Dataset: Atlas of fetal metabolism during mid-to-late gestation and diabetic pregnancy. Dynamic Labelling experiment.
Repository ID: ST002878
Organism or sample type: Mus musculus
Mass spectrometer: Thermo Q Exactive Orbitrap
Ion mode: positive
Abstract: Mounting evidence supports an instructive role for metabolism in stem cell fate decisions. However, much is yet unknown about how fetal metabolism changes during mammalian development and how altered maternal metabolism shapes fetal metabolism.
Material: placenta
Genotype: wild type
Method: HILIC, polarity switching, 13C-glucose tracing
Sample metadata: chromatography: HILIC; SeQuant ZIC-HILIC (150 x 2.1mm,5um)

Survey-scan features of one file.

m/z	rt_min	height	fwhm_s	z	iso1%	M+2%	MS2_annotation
79.0217	0.29	9.8e5	43	-	-	-
95.0859	0.84	1.2e5	17	-	-	-	C7H11+
114.0914	1.06	1.7e5	13	-	-	-
95.0859	1.06	1.2e5	23	-	-	-	C7H11+
79.0218	1.23	8.3e5	13	-	-	-
114.0914	1.45	1.9e5	20	-	-	-
504.3227	1.61	2.4e6	13	1	33	-
487.2962	1.61	7.5e5	13	-	-	-
654.3303	1.66	2.4e6	12	-	-	-
219.1740	1.66	3.3e5	12	-	-	-
485.2887	1.71	6.5e5	15	-	-	-
663.4525	1.71	5.7e5	12	-	-	-
149.0231	1.71	4.9e5	12	-	-	-
338.3408	1.71	4.6e5	15	-	-	-
105.0688	1.71	4.1e5	9	-	-	-
854.5660	1.71	3.3e5	15	-	-	-
680.4789	1.71	2.7e5	9	-	-	-
282.2254	1.71	2.5e5	18	-	-	-
792.5513	1.71	2.0e5	24	-	-	-
171.1014	1.71	1.4e5	18	-	-	-
282.2785	1.76	8.2e8	14	1	20	2
563.5499	1.76	1.5e8	11	1	40	9
280.2632	1.76	1.5e8	14	1	19	4
284.2940	1.76	3.3e7	11	1	20	2
561.5344	1.76	3.2e7	11	1	39	-
265.2522	1.76	2.3e7	11	1	18	1	C18H33O+
263.2366	1.76	2.2e7	14	1	20	1
247.2417	1.76	8.0e6	11	1	20	-	C18H31+
782.5678	1.76	7.2e6	18	1	47	28
296.2576	1.76	6.2e6	14	1	18	-
298.2734	1.76	6.1e6	14	1	21	-
245.2260	1.76	5.7e6	14	1	18	-
310.3096	1.76	4.6e6	11	1	22	-
758.5678	1.76	4.4e6	21	1	46	-	PC 34:2, C42H80NO8P [M+H]+
810.5989	1.76	3.4e6	24	1	53	20	PC 38:4, C46H84NO8P [M+H]+
198.1850	1.76	2.9e6	11	1	12	-
109.1013	1.76	2.5e6	9	1	7	-
806.5676	1.76	2.3e6	18	1	56	-
212.2006	1.76	2.3e6	11	-	-	-
559.5190	1.76	2.1e6	14	1	34	-
184.1694	1.76	2.0e6	14	-	-	-
808.5828	1.76	1.9e6	18	1	41	-
226.2162	1.76	1.8e6	11	-	-	-
591.5811	1.76	1.8e6	11	1	48	-
156.1381	1.76	1.7e6	11	1	16	-
142.1225	1.76	1.7e6	14	-	-	-
170.1537	1.76	1.7e6	11	1	8	-
118.0652	1.76	1.6e6	11	-	-	-
70.5689	1.76	1.6e6	14	-	-	-
135.1167	1.76	1.4e6	11	-	-	-
170.1173	1.76	1.4e6	11	-	-	-
312.3249	1.76	1.3e6	11	-	-	-
240.2319	1.76	1.3e6	11	1	20	-
149.1323	1.76	1.1e6	14	-	-	-
155.1064	1.76	1.1e6	11	-	-	-
153.0907	1.76	1.1e6	11	-	-	-
114.0915	1.76	1.0e6	14	-	-	-
163.1479	1.76	1.0e6	14	-	-	-
83.0851	1.76	9.6e5	11	-	-	-
128.1069	1.76	9.5e5	11	-	-	-
107.0857	1.76	9.0e5	11	-	-	-
135.0803	1.76	8.9e5	11	-	-	-
834.5986	1.76	8.8e5	21	1	44	29
125.0960	1.76	7.9e5	11	-	-	-
71.0853	1.76	7.6e5	11	-	-	-
196.1693	1.76	7.0e5	14	-	-	-
593.5974	1.76	7.0e5	11	-	-	-
121.1012	1.76	6.8e5	14	-	-	-
182.1537	1.76	6.7e5	14	-	-	-
179.1792	1.76	6.4e5	14	-	-	-
756.5521	1.76	6.2e5	18	1	45	-
123.1169	1.76	6.1e5	14	-	-	-
224.2005	1.76	5.9e5	14	-	-	-
210.1850	1.76	5.7e5	14	-	-	-
177.1636	1.76	5.4e5	11	-	-	-
780.5520	1.76	5.4e5	14	1	61	-
147.1166	1.76	5.4e5	14	-	-	-
188.1277	1.76	5.3e5	11	-	-	-
832.5817	1.76	5.1e5	14	1	59	-
167.1428	1.76	4.9e5	14	-	-	-
181.1585	1.76	4.9e5	14	-	-	-
137.1323	1.76	4.7e5	14	-	-	-
133.1010	1.76	4.7e5	14	-	-	-
830.5671	1.76	4.6e5	17	1	51	-
111.0806	1.76	4.5e5	14	-	-	-
72.0442	1.76	4.5e5	11	-	-	-
153.1271	1.76	4.4e5	11	-	-	-
139.1115	1.76	4.2e5	14	-	-	-
161.1322	1.76	4.0e5	14	-	-	-
151.1479	1.76	3.9e5	14	-	-	-
766.5716	1.76	3.8e5	14	1	38	-
100.0759	1.76	3.8e5	11	-	-	-
70.8198	1.76	3.8e5	11	-	-	-
119.0856	1.76	3.8e5	11	-	-	-
238.2164	1.76	3.7e5	11	-	-	-
175.1479	1.76	3.7e5	14	-	-	-
205.1948	1.76	3.5e5	11	-	-	-
95.0859	1.76	3.5e5	24	-	-	-
195.1741	1.76	3.3e5	11	-	-	-
191.1791	1.76	3.1e5	14	-	-	-
70.0652	1.76	2.9e5	11	-	-	-
151.1115	1.76	2.9e5	14	-	-	-
794.6029	1.76	2.8e5	14	1	52	-
792.5874	1.76	2.8e5	14	-	-	-
768.5879	1.76	2.6e5	18	1	55	-
168.1381	1.76	2.6e5	14	-	-	-
268.2629	1.76	2.5e5	15	-	-	-
85.1006	1.76	2.5e5	11	-	-	-
165.1272	1.76	2.4e5	11	-	-	-
97.1002	1.76	2.3e5	11	-	-	-
193.1585	1.76	2.2e5	11	-	-	-
804.5504	1.76	2.2e5	17	-	-	-
179.1429	1.76	2.2e5	11	-	-	-
81.0704	1.76	2.2e5	15	-	-	-
304.2607	1.76	2.2e5	8	-	-	-
86.0595	1.76	2.1e5	17	-	-	-
277.2167	1.76	2.1e5	14	-	-	-
210.1486	1.76	2.1e5	18	-	-	-
72.0430	1.76	2.1e5	14	-	-	-
152.1067	1.76	2.1e5	18	-	-	-
299.2580	1.76	2.1e5	17	-	-	-
540.5534	1.76	2.1e5	11	-	-	-
154.1225	1.76	2.0e5	11	-	-	-
207.1740	1.76	1.9e5	15	-	-	-
140.1068	1.76	1.6e5	14	-	-	-
93.0702	1.76	1.6e5	14	-	-	-
117.0700	1.76	1.5e5	21	-	-	-
111.1170	1.76	1.2e5	15	-	-	-
256.2631	1.81	4.8e7	11	1	19	1
537.5345	1.81	1.6e7	11	1	36	8	C34H69N2O2+
278.2477	1.81	8.0e6	11	1	20	14
387.1794	1.81	6.0e6	11	1	28	-
228.2318	1.81	4.3e6	11	1	15	-	C14H29NO [M+H]+
760.5830	1.81	2.8e6	24	1	50	16
786.5991	1.81	2.0e6	24	1	53	23
294.2419	1.81	1.9e6	11	1	22	-
734.5675	1.81	1.7e6	24	1	38	11
535.5190	1.81	1.6e6	11	1	40	-
404.2059	1.81	1.4e6	11	-	-	-
732.5521	1.81	1.4e6	21	1	39	-
261.2211	1.81	1.2e6	11	-	-	-	C18H29O+
509.5039	1.81	1.0e6	9	-	-	-
297.2896	1.81	9.5e5	11	1	22	-
320.2549	1.81	9.2e5	11	-	-	-
511.5195	1.81	8.3e5	11	-	-	-
165.1636	1.81	7.1e5	14	-	-	-
243.1827	1.81	6.4e5	12	-	-	-
276.2319	1.81	6.1e5	14	-	-	-
267.1223	1.81	5.4e5	9	-	-	-
254.2475	1.81	5.3e5	11	-	-	-
292.2258	1.81	5.3e5	11	-	-	-
279.2314	1.81	4.8e5	11	-	-	-
312.2523	1.81	4.6e5	11	-	-	-
325.3207	1.81	4.5e5	14	-	-	-
310.2368	1.81	3.9e5	15	-	-	-
706.5363	1.81	3.3e5	15	-	-	-
137.0959	1.81	3.1e5	14	-	-	-
314.2686	1.81	2.4e5	12	-	-	-
730.5361	1.81	2.1e5	18	-	-	-
81.0694	1.81	2.1e5	11	-	-	-
86.9512	1.81	2.1e5	21	-	-	-
768.5516	1.81	2.0e5	21	-	-	-
281.2468	1.81	1.8e5	11	-	-	-
84.2845	1.81	1.3e5	24	-	-	-
703.5736	1.85	3.8e6	18	1	40	11
200.2007	1.85	2.3e6	9	-	-	-
701.5578	1.85	9.5e5	15	1	41	-
288.2891	1.85	5.5e5	15	-	-	-
283.1171	1.85	5.2e5	12	-	-	-
316.2840	1.85	2.2e5	9	-	-	-
228.1956	1.85	1.7e5	27	-	-	-
308.2220	1.85	1.4e5	18	-	-	-
195.1378	1.85	1.4e5	21	-	-	-
524.3703	1.90	1.3e7	15	1	29	5	LPC 18:0, C26H54NO7P [M+H]+
544.3388	1.90	2.6e6	12	1	31	-
400.3415	1.90	1.7e6	9	1	27	-
163.1327	1.90	1.7e6	9	-	-	-
426.3570	1.90	8.2e5	9	-	-	-
568.3388	1.90	7.9e5	9	-	-	-
107.0705	1.90	3.7e5	9	-	-	-
546.3534	1.90	3.1e5	12	-	-	-
212.1642	1.90	2.3e5	27	-	-	-
184.0732	1.90	2.2e5	15	-	-	-
279.0930	1.90	1.4e5	16	-	-	-
496.3390	1.96	3.0e7	12	1	27	4	LPC 16:0, C24H50NO7P [M+H]+
520.3391	1.96	2.6e6	12	-	-	-	LPC 18:2, C26H50NO7P [M+H]+
522.3550	1.96	2.5e6	12	1	29	-
172.1330	1.96	2.3e6	27	1	10	-	C9H18NO2+
226.1799	1.96	9.2e5	10	-	-	-
272.2581	1.96	8.0e5	10	-	-	-
347.2211	1.96	7.8e5	13	-	-	-
372.3102	1.96	7.5e5	10	-	-	-
363.2159	1.96	6.0e5	10	-	-	-
494.3236	1.96	5.7e5	10	-	-	-
518.3212	1.96	5.2e5	10	-	-	-
300.2891	1.96	3.9e5	16	-	-	-
482.3604	1.96	3.4e5	10	-	-	-
345.2053	1.96	3.3e5	10	-	-	-
186.1487	1.96	2.8e5	12	-	-	-
370.2946	2.01	7.3e5	13	-	-	-
173.1171	2.01	3.5e5	13	-	-	-
245.1857	2.01	3.2e5	13	-	-	-
276.1952	2.01	2.1e5	155	-	-	-	C17H26NO2+
135.1015	2.01	1.6e5	10	-	-	-
122.0965	2.01	1.5e5	10	-	-	-
344.2789	2.06	3.7e5	10	-	-	-
99.0556	2.06	2.3e5	13	-	-	-
158.1174	2.06	1.6e5	22	-	-	-
315.1333	2.06	1.3e5	10	-	-	-
184.1331	2.12	1.1e6	13	-	-	-
192.1593	2.12	5.5e5	10	-	-	-
239.1484	2.12	3.4e5	19	-	-	-
239.1387	2.12	3.4e5	16	-	-	-
217.1543	2.12	3.2e5	16	-	-	-
203.1389	2.12	3.1e5	19	-	-	-
186.1123	2.12	2.0e5	13	-	-	-
120.0809	2.12	1.8e5	19	-	-	-
229.1542	2.12	1.2e5	10	-	-	-
196.0967	2.12	1.2e5	10	-	-	-
237.1229	2.12	1.2e5	13	-	-	-
212.0948	2.17	1.3e7	45	1	7	5	C7H18NO4S+
114.0915	2.17	1.5e6	16	1	6	-
171.1126	2.17	1.2e6	84	-	-	-	C8H15N2O2+
227.1750	2.17	3.4e5	16	1	13	-
194.0844	2.17	1.9e5	149	-	-	-
95.0608	2.17	1.4e5	107	-	-	-
234.0766	2.22	8.8e5	162	1	7	4	C7H17NNaO4S+
250.0504	2.22	1.9e5	159	-	-	-	C7H17KNO4S+
260.1851	2.22	1.3e5	45	-	-	-
181.0258	2.27	3.5e5	16	-	-	-
143.0814	2.38	2.6e5	19	1	8	-	C6H11N2O2+
298.0962	2.44	1.0e6	19	1	11	4	5'-methylthioadenosine, C11H15N5O3S [M+H]+
79.0217	2.44	9.2e5	39	-	-	-
136.0617	2.49	1.3e5	26	-	-	-
144.9819	2.66	1.2e6	13	1	4	44
121.9663	2.66	1.3e5	13	-	-	-
233.9144	2.66	1.2e5	10	-	-	-
123.0553	2.71	1.5e7	16	1	7	-
112.1123	2.71	7.2e6	61	1	0	-	C7H14N+
153.0656	2.71	1.2e6	13	-	-	-	C7H8N2O2 [M+H]+
154.0496	2.71	1.8e5	23	1	7	-
136.0391	2.71	1.5e5	16	1	7	-
124.0524	2.71	1.2e5	16	-	-	-
95.0859	2.76	1.1e5	36	-	-	-
79.0217	2.87	8.1e5	16	-	-	-
202.1799	2.87	2.8e5	13	1	11	-
154.0690	2.87	1.2e5	20	-	-	-
233.1492	2.93	1.6e5	26	1	11	-
246.1695	2.98	4.5e5	29	1	13	-
121.0397	2.98	2.8e5	20	1	6	-
139.0500	2.98	1.4e5	20	-	-	-
240.1014	3.20	1.1e5	23	1	18	-
232.1540	3.25	7.2e5	30	1	12	8	C11H22NO4+
151.0613	3.25	1.5e5	20	1	6	-
268.1035	3.47	6.2e5	23	1	11	-
112.1123	3.53	6.3e6	132	-	-	-	C7H14N+
134.0270	3.53	5.4e5	16	1	4	-
276.1800	3.53	4.5e5	33	1	13	1	CAR 6:0;O, C13H25NO5 [M+H]+
191.0483	3.53	2.8e5	23	1	5	4	C6H11N2O3S+
242.0994	3.53	2.8e5	26	1	10	-
88.0220	3.53	1.2e5	20	-	-	-
220.1176	3.58	2.3e6	26	1	9	1	pantothenic acid, C9H17NO5 [M+H]+
95.0859	3.58	1.1e5	16	-	-	-	C7H11+
136.0617	3.75	7.2e5	20	1	5	-
114.0663	3.91	2.6e6	19	1	4	-
218.1383	3.96	1.6e6	26	1	19	4
121.0841	3.96	3.4e5	9	-	-	-
166.0723	3.96	3.4e5	22	1	7	-
114.0551	3.96	1.6e5	13	1	9	-
158.1174	4.01	1.3e7	19	1	9	-
241.1541	4.01	1.4e5	42	1	13	-
226.0816	4.01	1.3e5	22	1	11	-
120.0808	4.07	6.8e6	19	1	9	-	C8H10N+
166.0860	4.07	6.1e6	19	1	10	-	C9H11NO2 [M+H]+
141.0656	4.07	4.0e5	19	1	6	-	C6H9N2O2+
103.0545	4.07	3.7e5	19	1	8	-
318.1903	4.07	1.8e5	25	1	17	-
114.0551	4.07	1.7e5	16	1	8	-
118.0652	4.07	1.4e5	19	1	8	36
149.0595	4.07	1.2e5	19	-	-	-
79.0217	4.12	9.9e5	44	1	3	-
88.0761	4.12	1.9e5	13	-	-	-
144.1016	4.12	1.1e5	9	-	-	-
255.0904	4.17	5.5e6	22	1	10	4
294.1540	4.17	4.2e5	25	1	20	8
300.1741	4.17	1.2e5	22	1	8	-
171.1125	4.28	7.8e5	64	-	-	-	C8H15N2O2+
104.0709	4.28	3.3e5	149	1	6	-	C4H10NO2+
200.1279	4.28	1.4e5	25	1	11	-
137.0457	4.33	9.6e6	16	1	6	-
178.0860	4.33	2.5e5	19	1	12	-
86.0969	4.38	1.2e6	10	-	-	-
79.0218	4.38	1.0e6	19	-	-	-
112.0508	4.38	4.9e5	19	1	4	-
159.0275	4.38	3.6e5	19	1	7	-
144.1017	4.44	3.8e7	19	1	7	-
262.1643	4.44	1.9e6	26	1	12	1	CAR 5:0;O, C12H23NO5 [M+H]+
145.0990	4.44	1.4e5	19	-	-	-
144.0955	4.49	2.5e5	19	-	-	-
132.1018	4.54	6.8e6	20	1	0	-
86.0968	4.54	2.9e6	26	1	6	-
133.1051	4.54	5.2e5	20	-	-	-
209.0916	4.54	5.1e5	16	1	9	-	Kynurenine, C10H12N2O3 [M+H]+
192.0652	4.54	2.9e5	13	-	-	-
319.1391	4.54	2.6e5	20	1	16	-
186.0870	4.60	3.2e5	13	-	-	-
198.0871	4.60	1.3e5	13	-	-	-
204.1226	4.65	6.0e7	19	1	11	13	C9H18NO4+
162.0758	4.65	3.6e6	16	1	8	-	Glutamic acid gamma methyl ester, C6H11NO4 [M+H]+
130.0497	4.65	8.7e5	16	-	-	-
145.0492	4.65	6.9e5	16	-	-	-
186.1121	4.65	5.0e5	13	-	-	-
130.0861	4.65	1.6e5	10	-	-	-
219.0970	4.65	1.5e5	10	-	-	-
84.0448	4.65	1.3e5	13	-	-	-
85.0278	4.71	1.2e5	16	-	-	-
321.2011	4.75	8.8e5	16	-	-	-
118.1043	4.75	3.6e5	22	-	-	-
118.0897	4.81	3.9e6	19	1	5	78
118.0806	4.81	1.7e6	19	-	-	-
119.0932	4.81	1.8e5	25	-	-	-
118.0863	4.86	7.3e8	25	1	0	-
235.1647	4.86	4.2e7	15	1	10	1	C10H23N2O4+
119.0895	4.86	4.1e7	25	1	7	-
257.1466	4.86	8.3e5	15	-	-	-	C10H22N2NaO4+
352.2430	4.86	4.5e5	13	-	-	-
140.0680	4.86	3.0e5	13	-	-	-
236.1617	4.86	2.7e5	15	-	-	-
118.0826	4.91	4.5e6	22	-	-	-
218.1383	4.91	1.8e5	16	-	-	-
137.0456	4.96	3.4e6	25	1	7	-
118.0943	4.96	6.8e5	25	-	-	-
291.0694	4.96	4.9e5	19	-	-	-
118.1010	4.96	4.1e5	22	-	-	-
248.1487	5.01	3.0e6	16	1	12	-
118.0917	5.01	2.7e6	22	-	-	-
150.0581	5.01	2.3e6	16	-	-	-	Methionine, C5H11NO2S [M+H]+
133.0317	5.01	1.3e6	16	-	-	-	C5H9O2S+
118.0928	5.01	1.2e6	25	-	-	-
79.0217	5.01	1.0e6	28	-	-	-
104.0532	5.01	5.3e5	16	-	-	-
269.0875	5.01	3.6e5	22	-	-	-
307.0429	5.01	1.4e5	25	-	-	-
176.1279	5.01	1.3e5	16	-	-	-
188.0704	5.07	3.8e6	16	1	12	-
205.0969	5.07	1.8e6	16	1	11	-	C11H13N2O2+
146.0599	5.07	2.0e5	13	-	-	-
227.0786	5.07	1.3e5	13	-	-	-
112.1123	5.12	5.5e6	154	-	-	-	C7H14N+
139.0581	5.12	4.5e5	13	1	5	2
280.1385	5.12	2.9e5	13	-	-	-
138.0548	5.18	5.9e6	17	1	5	1
186.1123	5.18	1.1e5	17	1	11	-
139.0501	5.24	7.6e5	14	1	6	1
162.1123	5.24	1.8e5	20	1	6	-	C7H16NO3+
166.0861	5.24	1.8e5	20	1	10	-	C9H12NO2+
112.0508	5.30	1.5e6	18	1	5	-
244.0923	5.30	2.4e5	18	1	11	-
217.0680	5.30	1.4e5	18	-	-	-
157.0606	5.30	1.2e5	17	-	-	-
113.1156	5.35	3.8e5	94	-	-	-
104.0709	5.41	8.7e5	20	1	4	-
148.0966	5.41	5.0e5	17	1	7	-	C6H14NO3+
188.1279	5.41	1.3e5	20	-	-	-
267.0581	5.47	1.1e5	17	1	10	-
72.0814	5.52	1.8e6	10	1	6	-
152.0565	5.52	1.3e6	17	1	5	-
222.0968	5.52	4.3e5	17	1	9	-	C8H16NO6+
194.0844	5.52	1.7e5	66	-	-	-
282.1191	5.52	1.2e5	17	1	14	-
212.0947	5.57	1.5e7	69	1	8	5	C7H18NO4S+
72.0814	5.57	2.0e6	10	1	5	-
170.0922	5.57	1.5e6	17	1	7	-
130.0862	5.57	1.1e6	20	1	7	-	C6H12NO2+
127.0502	5.57	3.9e5	10	1	6	-	C5H7N2O2+
216.0975	5.57	3.6e5	13	1	6	-	C8H14N3O4+
124.0869	5.57	3.4e5	17	1	6	-	C6H10N3+
166.0721	5.57	2.1e5	16	1	7	17
203.1388	5.57	1.8e5	20	1	9	-
79.0218	5.64	8.7e5	26	-	-	-
176.1279	5.64	3.7e5	19	1	9	-
240.1085	5.64	2.3e5	16	1	10	-
95.0608	5.64	1.2e5	30	-	-	-
192.1227	5.69	1.3e5	16	-	-	-
224.1124	5.74	5.8e5	19	1	14	6	C8H18NO6+
230.1325	5.79	1.6e5	19	-	-	-
116.0707	5.85	5.0e7	16	1	0	1
117.0740	5.85	3.1e6	16	1	16	2
160.0966	5.85	1.9e6	16	1	7	-
70.0657	5.85	1.1e6	16	1	7	1
284.0982	5.85	3.3e5	16	1	10	-
306.0800	5.85	2.1e5	16	1	14	-
327.1575	5.85	1.2e5	19	1	16	-
189.1231	5.95	3.3e5	16	1	10	-
115.0504	6.01	6.6e5	13	1	5	-
123.0441	6.01	5.0e5	16	-	-	-
133.0607	6.01	4.7e5	13	-	-	-
119.0492	6.01	3.2e5	13	-	-	-
147.0438	6.01	2.4e5	13	-	-	-
90.0554	6.01	2.1e5	13	-	-	-
